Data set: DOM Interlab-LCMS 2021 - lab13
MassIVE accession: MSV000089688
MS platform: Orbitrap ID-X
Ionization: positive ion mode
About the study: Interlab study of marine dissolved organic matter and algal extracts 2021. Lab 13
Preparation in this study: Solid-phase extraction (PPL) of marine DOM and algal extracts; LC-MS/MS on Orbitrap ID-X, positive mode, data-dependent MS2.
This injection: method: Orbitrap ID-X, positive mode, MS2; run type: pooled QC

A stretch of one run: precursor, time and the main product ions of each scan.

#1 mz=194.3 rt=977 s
135.2=100
194.3=92
58.1=26
107.2=14
173.5=12
173.5=5
176.2=4

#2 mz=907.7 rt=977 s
227.2=100
283.5=65
431.3=32
311.6=32
159.1=29
363.3=25
173.5=20
146.8=14
146.8=11
284.5=11
432.3=11
739.4=11
146.9=11
694.2=10
463.7=10
252.6=10
499.4=10
172.4=10
218.8=10
431.3=9
266.0=9
312.3=9
218.7=9
287.5=9
163.5=8
198.1=8
200.6=8
168.5=8

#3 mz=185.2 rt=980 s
141.1=100
140.1=91
144.1=74
117.1=52
118.1=51
121.1=29
145.1=25
62.0=13
122.1=12
173.5=12
173.5=10
63.0=10
185.2=9
182.2=8
181.2=7
185.3=6
185.2=5
136.1=5
143.1=4
99.1=4
66.5=4

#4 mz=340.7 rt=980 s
340.7=100
340.7=10
173.5=7
296.6=6
60.1=4
155.3=3
340.8=2
285.3=2
126.4=1
128.4=1
86.1=1
71.2=1
175.5=1
150.3=1
132.6=1
102.3=1

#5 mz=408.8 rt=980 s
195.3=100
89.1=47
133.2=26
196.3=6
151.2=6
177.3=5
197.4=5

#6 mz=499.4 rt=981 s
227.2=100
91.1=54
159.1=53
228.2=4
363.3=4

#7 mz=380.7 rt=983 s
195.3=100
89.1=79
133.2=42
173.5=15
173.5=13
363.7=12
91.1=10
151.2=10
284.6=10
340.7=8
196.3=8
177.3=7
108.1=5
328.4=5
64.8=5
209.3=4
221.9=4
71.2=4
132.7=4
207.0=4
102.2=4
142.1=4

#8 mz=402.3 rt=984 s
283.5=100
130.1=86
91.1=27
266.2=25
173.5=17
198.2=15
63.0=14
159.1=9
86.1=7
185.1=5
320.5=5
157.7=4
247.4=4

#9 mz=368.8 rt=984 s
368.8=100
324.6=20
173.5=2
327.4=1

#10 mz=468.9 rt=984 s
283.5=100
89.1=64
133.2=47
177.3=20
173.5=14
284.5=12
451.8=11
239.4=10

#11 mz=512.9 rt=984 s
327.5=100
89.1=90
133.2=82
177.3=25
512.9=22
91.1=16
328.5=16
283.5=14
309.2=12
227.2=9
159.1=8
173.5=6
239.4=6
495.9=5
496.9=5
263.1=4

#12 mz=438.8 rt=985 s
239.4=100
89.1=45
133.2=40
173.5=9
240.4=8
177.3=7
357.5=7
421.8=6
195.3=5
130.2=5

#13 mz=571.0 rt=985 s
371.6=100
89.1=93
133.2=86
571.0=28
177.3=26
372.6=23
173.5=11
327.5=7
134.2=6
130.2=6
554.0=6
87.1=5
283.5=5
90.2=5
299.2=5

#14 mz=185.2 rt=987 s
141.1=100
140.1=96
144.1=63
118.1=56
117.1=54
121.1=26
185.2=14
62.0=13
182.2=11
173.5=11
145.1=9
181.2=8
126.1=6
185.2=6
162.1=6
122.1=4
58.0=4
99.1=4
59.0=4

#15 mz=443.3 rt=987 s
91.1=100
159.1=40
227.2=26
307.2=24
239.1=23
261.1=10
173.5=9
279.2=4

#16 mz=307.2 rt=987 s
91.1=100
130.1=77
63.0=21
137.2=8
86.1=7
198.2=6
159.1=6
138.2=6
173.5=6

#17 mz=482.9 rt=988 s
283.5=100
89.1=62
133.2=50
177.3=15
284.5=14
173.5=10
130.2=7
482.9=6
465.8=6

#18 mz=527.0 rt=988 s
327.5=100
133.2=69
89.1=68
328.5=24
177.3=21
527.0=16
173.5=6
134.2=5
87.1=4

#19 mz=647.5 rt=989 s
307.2=100
227.2=94
91.1=82
159.1=56
443.3=32
261.1=23
173.5=18
239.1=16
375.3=8
433.8=8
348.3=8
279.2=8
217.1=7
185.3=7
435.0=7
178.1=7
587.8=6
467.1=6
396.4=6
154.8=6
294.6=6
188.1=6
109.4=6
150.0=6
99.7=5
174.6=5

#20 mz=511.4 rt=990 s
91.1=100
307.2=63
227.2=55
159.1=47
173.5=35
239.1=24
261.1=15
89.1=11
133.2=9
308.2=7
177.3=6
348.3=5
400.2=5
217.1=5

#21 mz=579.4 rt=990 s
91.1=100
307.2=93
227.2=85
159.1=67
239.1=39
173.5=27
261.1=20
173.5=19
282.6=17
308.2=12
375.3=9
228.2=8
310.6=8
341.7=7
324.6=7
130.1=7
355.2=7
225.2=6
347.5=6
82.2=6
316.4=6
140.1=6
173.6=6
86.0=5

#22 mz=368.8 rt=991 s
368.8=100
324.6=17
101.2=1
327.4=1

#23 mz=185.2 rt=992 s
140.1=100
141.1=98
118.1=64
117.1=56
144.1=53
121.1=23
62.0=14
185.2=12
181.2=7
99.1=7
182.2=7
145.1=7
162.1=6
173.5=5
59.0=5
185.2=5
126.1=5
142.1=5

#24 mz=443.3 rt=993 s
91.1=100
159.1=40
307.2=26
239.1=22
227.2=21
261.1=14
173.5=7
279.2=6
217.1=6

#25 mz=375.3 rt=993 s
91.1=100
159.1=16
239.1=15
271.1=11
261.1=9
130.1=6
307.2=6
227.2=5
217.1=5

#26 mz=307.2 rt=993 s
91.1=100
130.1=30
173.5=13
63.0=13
239.1=7
137.2=4

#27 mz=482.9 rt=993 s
283.5=100
89.1=55
133.2=48
177.3=18
284.5=14
465.8=8
482.9=5
173.5=5

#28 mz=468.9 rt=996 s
283.5=100
89.1=66
133.2=54
177.3=16
91.1=16
239.1=14
239.4=14
451.8=13
284.5=11
173.5=6
333.1=6
185.1=5
173.5=5
130.2=5

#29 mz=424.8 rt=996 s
239.4=100
89.1=61
133.2=54
424.6=15
407.7=13
173.5=12
195.3=11
177.3=9
151.2=8
240.4=7
357.5=5

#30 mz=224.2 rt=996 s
114.1=100
224.4=70
156.1=56
142.1=52
201.2=51
138.1=43
93.2=39
178.1=35
179.2=31
165.2=24
155.1=24
115.1=24
157.1=23
133.1=22
160.1=21
183.1=20
121.2=16
183.2=15
132.1=13
160.1=13
98.1=10
175.2=9
79.1=9
58.1=8
97.0=8
57.0=8
180.2=6
73.0=6

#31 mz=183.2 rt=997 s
142.1=100
119.1=43
60.0=20
183.2=8
114.1=5
155.1=5

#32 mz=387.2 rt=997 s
91.1=100
387.6=48
130.1=19
173.5=11
239.1=11
325.7=10
278.2=8
63.0=8
387.6=7
188.1=5

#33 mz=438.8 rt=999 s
239.4=100
89.1=48
133.2=40
173.5=8
240.4=7
421.8=7
177.3=7
151.2=5
130.2=5
357.5=4
195.3=4

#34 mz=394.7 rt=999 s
195.3=100
89.1=56
133.2=26
394.7=11
173.5=10
196.3=9
377.7=7
177.3=6
151.2=5

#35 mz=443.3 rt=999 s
91.1=100
159.1=36
307.2=26
227.2=26
239.1=19
261.1=14
173.5=9
173.5=8
217.1=4

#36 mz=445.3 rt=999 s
91.1=100
159.1=33
309.2=24
227.2=20
241.1=13
263.1=9
81.0=7
173.5=7
146.8=6
445.7=6
130.1=6
146.8=5

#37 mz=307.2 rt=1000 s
91.1=100
130.1=18
173.5=11
63.0=10
137.2=6
239.1=6

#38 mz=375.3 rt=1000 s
91.1=100
159.1=22
239.1=20
271.1=18
261.1=11
173.5=10
294.2=10
307.2=8
289.2=6
130.1=6
217.1=5
227.2=5
185.1=4

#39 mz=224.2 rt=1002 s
179.2=100
114.1=83
201.2=80
155.1=77
224.4=71
183.2=64
156.1=61
93.2=41
178.1=37
142.1=27
132.1=27
165.2=26
160.1=26
133.1=17
180.2=17
121.2=17
138.1=13
224.2=13
79.1=13
157.1=11
115.1=9
198.2=9
151.1=7
73.0=7
139.1=7
91.1=6
58.1=6
166.3=6

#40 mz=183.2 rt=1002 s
119.1=100
142.1=80
101.1=30
60.0=27
114.1=19
129.1=4
155.1=4

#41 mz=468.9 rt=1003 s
283.5=100
89.1=76
133.2=48
173.5=26
177.3=20
451.8=16
284.5=15
91.1=13
239.1=13
239.4=13
130.2=7
468.9=6
185.1=5

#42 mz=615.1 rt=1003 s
415.7=100
89.1=98
133.2=86
615.1=50
177.3=28
416.7=23
173.5=15
221.4=9
173.5=8
173.6=7
91.1=7
364.8=6
97.8=6
411.6=6
76.2=6
85.7=5
150.3=5
362.2=5
412.7=5
293.0=5
202.3=5
316.3=5
412.1=5
183.5=5
120.8=5
187.2=5

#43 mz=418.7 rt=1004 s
201.3=100
401.6=74
149.2=42
129.2=39
111.2=33
147.2=27
173.5=27
91.1=23
183.3=20
329.5=17
71.2=15
402.6=12
173.5=11
101.2=10
202.3=9
85.2=9
130.2=8
159.1=8
255.4=7
309.2=6
389.0=5
210.9=5
178.0=5
183.2=5
91.0=5
160.1=5
73.0=5
138.1=5

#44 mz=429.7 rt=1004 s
429.7=100
91.1=19
173.5=10
311.6=9
185.1=6
241.1=6
89.1=5
146.9=5
310.6=4
94.3=4
236.2=4
130.1=3
319.8=3
157.8=3
191.5=3
417.3=3
124.6=3
239.1=3
117.4=3
171.3=3
162.6=3
119.4=3
173.6=3
70.5=3
119.2=3
80.6=3
238.9=3
69.0=3

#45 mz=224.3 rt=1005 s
114.1=100
155.1=88
179.2=84
201.2=77
183.2=67
224.4=66
156.1=58
93.2=41
178.1=34
132.1=30
160.1=30
142.1=29
165.2=22
121.2=17
224.2=14
79.1=13
138.1=12
133.1=12
115.1=11
157.1=10
180.2=10
73.0=10
198.2=10
58.1=9
57.0=9
91.1=8
151.1=8
175.2=8

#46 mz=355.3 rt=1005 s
309.2=100
355.6=84
291.2=32
332.2=21
310.2=17
201.1=12
219.1=11
355.6=11
333.2=9
314.2=8
173.5=7
324.6=6
247.1=5
296.6=4
229.1=4
355.6=4
67.0=4
112.2=4
179.0=4

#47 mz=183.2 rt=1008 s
119.1=100
142.1=80
101.1=30
60.0=30
114.1=25
95.2=12
183.4=6
155.1=5
129.1=5
57.0=5
58.1=4

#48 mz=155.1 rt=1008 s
155.3=100
73.1=52
114.1=29
134.7=23
111.6=11
114.1=11
133.7=10
113.1=9
55.1=8
155.1=8
155.3=6
102.6=5
122.1=5
93.6=5
123.1=4
83.2=4
113.6=4
120.1=4
114.2=3
110.6=3
134.2=3
56.1=3
114.6=3
73.0=3
109.1=3
88.2=3
111.1=2
140.1=2

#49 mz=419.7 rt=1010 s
149.2=100
71.2=44
173.5=33
85.2=30
402.6=12
201.3=11
202.3=9
171.3=8
111.2=7
91.1=6
150.2=6
134.7=5
245.9=5
95.9=5
380.2=5
198.0=5
75.1=5
309.2=5
171.6=4
82.7=4
67.9=4

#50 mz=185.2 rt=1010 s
141.1=100
140.1=88
118.1=65
144.1=60
117.1=50
121.1=25
62.0=14
185.2=12
173.5=10
182.2=8
162.1=7
99.1=7
181.2=7
126.1=6
58.0=6
145.1=5
59.0=5
185.2=5
142.1=4

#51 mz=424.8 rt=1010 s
239.4=100
89.1=69
133.2=43
424.6=35
407.7=20
173.5=14
195.3=13
177.3=11
91.1=6
240.4=5
85.2=4
